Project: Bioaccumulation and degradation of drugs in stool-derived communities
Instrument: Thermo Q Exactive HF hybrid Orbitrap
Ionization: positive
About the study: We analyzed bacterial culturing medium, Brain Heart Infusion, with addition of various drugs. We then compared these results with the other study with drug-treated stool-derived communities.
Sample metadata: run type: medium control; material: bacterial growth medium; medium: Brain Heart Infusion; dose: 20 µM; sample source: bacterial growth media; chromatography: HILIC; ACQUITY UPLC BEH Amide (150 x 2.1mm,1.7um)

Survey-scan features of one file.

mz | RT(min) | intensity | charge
335.196 | 0.53 | 3.8e5 | -
373.962 | 0.53 | 3.7e5 | -
289.158 | 0.53 | 3.7e5 | -
200.128 | 0.53 | 3.2e5 | -
169.097 | 0.54 | 2.9e6 | -
112.076 | 0.54 | 1.9e6 | -
227.011 | 0.54 | 1.5e6 | -
342.239 | 0.54 | 1.2e6 | -
243.170 | 0.54 | 1.1e6 | -
116.071 | 0.54 | 1.1e6 | -
310.048 | 0.54 | 1.1e6 | -
452.183 | 0.54 | 1.0e6 | -
275.139 | 0.54 | 9.5e5 | -
171.113 | 0.54 | 9.1e5 | -
223.108 | 0.54 | 6.1e5 | -
279.170 | 0.54 | 5.9e5 | -
321.181 | 0.54 | 4.8e5 | -
358.176 | 0.54 | 4.6e5 | -
141.102 | 0.54 | 3.6e5 | -
285.124 | 0.54 | 3.2e5 | -
384.213 | 0.55 | 3.6e6 | -
169.061 | 0.55 | 2.0e6 | -
152.034 | 0.55 | 1.8e6 | -
167.082 | 0.55 | 1.7e6 | -
230.139 | 0.55 | 1.4e6 | -
402.075 | 0.55 | 7.5e5 | -
180.113 | 0.55 | 5.4e5 | -
329.207 | 0.55 | 3.1e5 | -
117.006 | 0.55 | 4.5e6 | -
196.957 | 0.55 | 3.8e6 | -
118.086 | 0.55 | 3.1e6 | -
319.186 | 0.55 | 2.2e6 | -
301.212 | 0.55 | 1.7e6 | -
212.092 | 0.55 | 1.7e6 | -
199.144 | 0.55 | 1.5e6 | -
241.027 | 0.55 | 1.4e6 | -
232.064 | 0.55 | 1.2e6 | -
218.976 | 0.55 | 8.8e5 | -
233.988 | 0.55 | 8.7e5 | -
225.123 | 0.55 | 8.3e5 | -
258.145 | 0.55 | 8.2e5 | -
398.265 | 0.55 | 8.1e5 | -
152.107 | 0.55 | 7.6e5 | -
379.186 | 0.55 | 7.1e5 | -
213.124 | 0.55 | 5.6e5 | -
174.113 | 0.55 | 3.2e5 | -
217.977 | 0.56 | 3.3e6 | -
175.983 | 0.56 | 2.3e6 | -
158.063 | 0.56 | 2.2e6 | -
97.040 | 0.56 | 2.2e6 | -
176.951 | 0.56 | 1.3e6 | -
269.186 | 0.56 | 7.0e5 | -
439.292 | 0.56 | 6.2e5 | -
238.107 | 0.56 | 5.7e5 | -
300.202 | 0.56 | 5.1e5 | -
178.090 | 0.57 | 4.5e6 | -
147.007 | 0.57 | 3.2e6 | -
365.903 | 0.57 | 3.0e6 | -
324.876 | 0.57 | 1.7e6 | -
194.129 | 0.57 | 1.4e6 | -
184.097 | 0.57 | 7.2e5 | -
221.973 | 0.57 | 2.4e6 | -
164.074 | 0.57 | 1.0e6 | -
252.123 | 0.58 | 4.3e6 | -
165.501 | 0.58 | 2.7e6 | -
278.015 | 0.58 | 1.2e6 | -
145.986 | 0.58 | 3.5e6 | -
402.890 | 0.58 | 2.5e6 | -
135.055 | 0.58 | 1.8e6 | -
101.003 | 0.59 | 3.9e6 | -
62.990 | 0.59 | 2.6e6 | -
255.963 | 0.59 | 1.8e6 | -
143.990 | 0.59 | 1.7e6 | -
199.189 | 0.59 | 1.2e6 | -
258.955 | 0.60 | 4.0e6 | -
246.931 | 0.60 | 2.5e6 | -
145.489 | 0.60 | 2.3e6 | -
134.956 | 0.60 | 1.8e6 | -
81.004 | 0.60 | 2.0e6 | -
65.994 | 0.60 | 2.0e6 | -
294.993 | 0.60 | 1.9e6 | -
385.216 | 0.60 | 1.0e6 | -
62.019 | 0.61 | 3.9e6 | -
161.027 | 0.61 | 2.4e6 | -
257.963 | 0.61 | 4.1e6 | -
63.007 | 0.61 | 2.1e6 | -
157.588 | 0.61 | 1.0e6 | -
223.968 | 0.62 | 1.6e6 | -
157.024 | 0.63 | 2.8e6 | -
162.077 | 0.63 | 2.8e6 | -
157.048 | 0.63 | 2.5e6 | -
83.017 | 0.63 | 2.0e6 | -
157.022 | 0.63 | 1.5e6 | -
111.064 | 0.63 | 2.5e6 | -
62.014 | 0.63 | 9.0e5 | -
124.076 | 0.64 | 4.0e6 | -
115.050 | 0.64 | 3.3e6 | -
146.060 | 0.64 | 3.1e6 | -
273.950 | 0.65 | 4.6e6 | -
305.171 | 0.65 | 3.9e6 | -
160.097 | 0.65 | 2.4e6 | -
453.307 | 0.65 | 2.1e6 | -
273.181 | 0.65 | 2.0e6 | -
336.167 | 0.65 | 1.4e6 | -
168.102 | 0.65 | 1.3e6 | -
439.291 | 0.65 | 1.2e6 | -
174.112 | 0.65 | 9.2e5 | -
204.123 | 0.67 | 2.4e6 | -
138.091 | 0.67 | 3.7e6 | -
186.076 | 0.67 | 1.5e6 | -
301.118 | 0.67 | 1.4e6 | -
221.968 | 0.67 | 1.2e6 | -
275.160 | 0.67 | 1.0e6 | -
126.091 | 0.67 | 8.9e5 | -
339.138 | 0.68 | 2.7e6 | -
292.104 | 0.68 | 1.4e6 | -
104.071 | 0.68 | 1.2e6 | -
194.154 | 0.69 | 1.8e6 | -
108.045 | 0.69 | 1.4e6 | -
236.963 | 0.69 | 4.3e6 | -
327.008 | 0.69 | 1.1e6 | -
421.244 | 0.69 | 1.1e6 | -
176.951 | 0.69 | 9.3e5 | -
378.038 | 0.69 | 8.5e5 | -
361.048 | 0.69 | 7.3e5 | -
209.944 | 0.69 | 6.1e5 | -
135.055 | 0.70 | 8.6e5 | -
202.107 | 0.70 | 4.3e5 | -
149.071 | 0.71 | 2.8e6 | 1
207.186 | 0.71 | 2.3e6 | -
188.092 | 0.71 | 1.7e6 | -
97.040 | 0.71 | 5.6e5 | -
128.514 | 0.71 | 2.2e6 | -
241.082 | 0.71 | 9.1e5 | -
204.087 | 0.71 | 8.9e5 | -
201.976 | 0.71 | 6.8e5 | -
292.030 | 0.71 | 6.0e5 | -
180.942 | 0.71 | 4.6e5 | -
128.071 | 0.72 | 2.2e6 | -
120.081 | 0.72 | 6.8e5 | -
328.223 | 0.72 | 6.4e5 | -
224.139 | 0.72 | 5.3e5 | -
278.015 | 0.72 | 5.3e5 | -
177.102 | 0.72 | 5.2e5 | -
196.097 | 0.72 | 4.0e5 | -
280.165 | 0.72 | 3.8e5 | -
229.155 | 0.72 | 2.0e6 | -
199.975 | 0.72 | 1.3e6 | -
547.280 | 0.72 | 4.5e5 | -
287.197 | 0.72 | 4.4e5 | -
175.119 | 0.72 | 3.9e5 | -
112.018 | 0.72 | 3.7e5 | -
259.129 | 0.72 | 3.2e5 | -
168.063 | 0.73 | 2.6e6 | -
208.097 | 0.73 | 1.2e6 | -
139.988 | 0.73 | 1.2e6 | -
111.020 | 0.73 | 1.0e6 | -
263.999 | 0.73 | 9.6e5 | -
331.915 | 0.73 | 7.8e5 | -
228.142 | 0.73 | 7.6e5 | -
233.096 | 0.73 | 7.5e5 | -
260.999 | 0.73 | 5.8e5 | -
368.903 | 0.73 | 5.7e5 | -
283.165 | 0.73 | 4.3e5 | -
414.133 | 0.73 | 4.1e5 | -
171.113 | 0.73 | 4.1e5 | -
122.097 | 0.74 | 4.4e6 | 1
173.129 | 0.74 | 3.9e6 | -
79.010 | 0.74 | 3.9e6 | -
117.006 | 0.74 | 2.1e6 | -
241.170 | 0.74 | 1.7e6 | -
259.165 | 0.74 | 1.5e6 | -
370.234 | 0.74 | 1.3e6 | -
213.102 | 0.74 | 1.2e6 | -
309.156 | 0.74 | 1.1e6 | -
236.095 | 0.74 | 9.7e5 | -
384.347 | 0.74 | 6.5e5 | -
296.069 | 0.74 | 5.9e5 | -
301.048 | 0.74 | 5.9e5 | -
122.060 | 0.74 | 5.7e5 | -
282.145 | 0.74 | 4.7e5 | -
680.480 | 0.74 | 4.6e5 | -
222.972 | 0.74 | 3.5e5 | -
201.123 | 0.74 | 1.5e6 | -
199.189 | 0.74 | 1.1e6 | -
196.058 | 0.74 | 7.9e5 | -
301.176 | 0.74 | 7.2e5 | -
163.087 | 0.74 | 6.8e5 | -
237.123 | 0.74 | 6.6e5 | -
99.064 | 0.74 | 5.0e5 | -
140.996 | 0.74 | 4.6e5 | -
441.999 | 0.74 | 3.2e5 | -
79.035 | 0.75 | 4.1e6 | -
184.986 | 0.75 | 3.6e6 | -
174.076 | 0.75 | 2.7e6 | -
114.055 | 0.75 | 2.3e6 | -
511.256 | 0.75 | 1.2e6 | 1
198.113 | 0.75 | 1.1e6 | -
296.135 | 0.75 | 9.3e5 | -
342.075 | 0.75 | 8.5e5 | -
